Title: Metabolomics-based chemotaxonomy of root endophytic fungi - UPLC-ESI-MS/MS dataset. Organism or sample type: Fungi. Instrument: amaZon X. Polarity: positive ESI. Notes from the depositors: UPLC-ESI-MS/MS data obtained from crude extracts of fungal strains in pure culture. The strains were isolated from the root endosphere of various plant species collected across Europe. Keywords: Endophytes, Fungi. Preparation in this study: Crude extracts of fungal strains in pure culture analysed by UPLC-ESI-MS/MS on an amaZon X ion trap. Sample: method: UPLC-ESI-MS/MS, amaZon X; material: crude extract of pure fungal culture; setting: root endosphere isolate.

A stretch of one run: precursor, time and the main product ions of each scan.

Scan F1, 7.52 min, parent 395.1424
>30%:
377.184; 375.181; 359.183; 349.170; 335.203; 331.181; 293.096; 243.125
10-30%:
307.141; 291.139

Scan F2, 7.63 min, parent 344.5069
>30%:
240.226
10-30%:
326.268; 241.224
<10%:
298.261; 280.243

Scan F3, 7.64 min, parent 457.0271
>30%:
440.222; 439.236; 437.185; 421.241
10-30%:
438.236; 422.222; 419.222; 297.074; 279.128; 271.117

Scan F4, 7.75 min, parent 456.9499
>30%:
439.207; 437.207; 421.208
10-30%:
440.201; 438.234; 419.177; 403.237; 285.180
<10%:
420.181; 401.178

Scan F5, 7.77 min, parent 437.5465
>30%:
421.235; 420.243; 419.211
10-30%:
418.216; 403.184; 401.196; 351.168; 307.186; 305.129; 225.071

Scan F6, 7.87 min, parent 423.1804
>30%:
355.122
10-30%:
405.213; 356.146
<10%:
406.214; 403.227; 395.130; 387.258; 367.102; 265.170

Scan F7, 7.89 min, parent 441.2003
>30%:
423.235; 422.179; 421.234; 405.242
10-30%:
403.216; 387.224; 375.250; 335.205; 283.136; 265.160

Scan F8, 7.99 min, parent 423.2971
>30%:
405.213; 403.228; 369.102; 355.109; 351.101; 295.146
10-30%:
406.245; 404.278; 335.157; 277.138

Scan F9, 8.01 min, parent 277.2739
>30%:
259.162; 241.151; 221.099; 217.177; 207.158
10-30%:
231.170; 189.107; 175.178; 161.093; 135.108

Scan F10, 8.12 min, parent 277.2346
>30%:
259.195; 217.153
10-30%:
241.148; 221.125; 207.107; 185.134; 175.190; 163.176; 135.091; 121.121

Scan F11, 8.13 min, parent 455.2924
>30%:
437.212; 419.184; 410.238; 409.272
10-30%:
439.243; 438.173; 436.227; 418.275; 391.211
<10%:
411.287

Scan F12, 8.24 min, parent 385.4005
>30%:
369.274; 367.192; 366.212; 339.254; 338.292; 324.080
10-30%:
349.086; 348.010; 273.109; 272.141

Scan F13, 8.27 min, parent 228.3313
>30%:
214.928; 213.991; 212.046; 210.147; 209.066; 192.242; 185.019; 182.142; 138.986

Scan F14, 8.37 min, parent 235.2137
>30%:
217.092; 207.115; 203.059; 191.113; 189.146; 185.080; 176.132; 175.115; 159.137; 157.122

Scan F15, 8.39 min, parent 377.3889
>30%:
359.131; 331.183
10-30%:
360.170; 341.141; 332.217; 319.099; 317.152
<10%:
313.157; 299.156; 283.166

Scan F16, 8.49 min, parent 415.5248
>30%:
295.050; 119.125
10-30%:
397.190; 133.145
<10%:
279.042; 277.031; 259.067; 127.055; 117.132

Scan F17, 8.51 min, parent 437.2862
>30%:
421.261; 419.173; 418.211; 367.168; 304.060; 303.045
10-30%:
417.190; 390.179; 295.136; 229.149

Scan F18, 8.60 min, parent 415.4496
>30%:
295.085; 119.137
10-30%:
397.125; 396.250; 373.128; 133.059
<10%:
279.054; 276.990; 247.040; 127.068

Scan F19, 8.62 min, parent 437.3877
>30%:
421.231; 419.196; 373.235; 283.142
10-30%:
420.225; 418.188; 417.179; 391.189; 374.246; 367.164

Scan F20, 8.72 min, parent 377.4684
>30%:
359.171; 331.181
10-30%:
360.151; 341.127; 332.204; 319.166; 317.172; 279.167
<10%:
342.140; 283.167

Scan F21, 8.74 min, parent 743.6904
>30%:
423.135
10-30%:
675.154; 565.056; 424.195; 395.229; 220.018
<10%:
726.332; 725.353; 676.267; 512.266

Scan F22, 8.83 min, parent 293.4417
>30%:
275.170; 165.114; 137.059
10-30%:
276.238; 257.161; 239.104; 109.138
<10%:
191.134; 155.047; 138.094

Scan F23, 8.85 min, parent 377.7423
>30%:
361.164; 293.152
10-30%:
359.179; 343.188; 333.210; 331.150; 319.165; 305.140; 275.122
<10%:
360.188

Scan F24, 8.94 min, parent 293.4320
>30%:
275.187; 165.171; 137.090
10-30%:
276.181; 257.189; 239.147; 109.120
<10%:
163.143; 155.094; 147.127

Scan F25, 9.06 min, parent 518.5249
>30%:
501.275; 500.283
10-30%:
184.052
<10%:
502.335

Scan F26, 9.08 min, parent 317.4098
>30%:
300.254; 299.070; 298.258; 259.041; 253.147; 242.772; 242.085; 219.043; 215.194; 204.022

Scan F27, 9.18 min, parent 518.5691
>30%:
501.314; 500.282
10-30%:
502.271; 499.273; 184.053
<10%:
481.244; 457.078; 439.164; 419.199

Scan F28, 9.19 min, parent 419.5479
>30%:
375.207; 269.104; 268.152; 267.104; 184.061
10-30%:
403.186; 249.115; 197.115
<10%:
267.803; 210.992

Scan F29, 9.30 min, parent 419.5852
>30%:
403.216; 402.290; 401.257; 375.158; 269.121; 268.103; 184.098
10-30%:
400.301; 267.157; 124.060

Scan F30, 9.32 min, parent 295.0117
>30%:
277.191; 275.140
10-30%:
278.219; 259.182; 257.173; 241.138; 167.126; 165.075; 137.113
<10%:
293.168
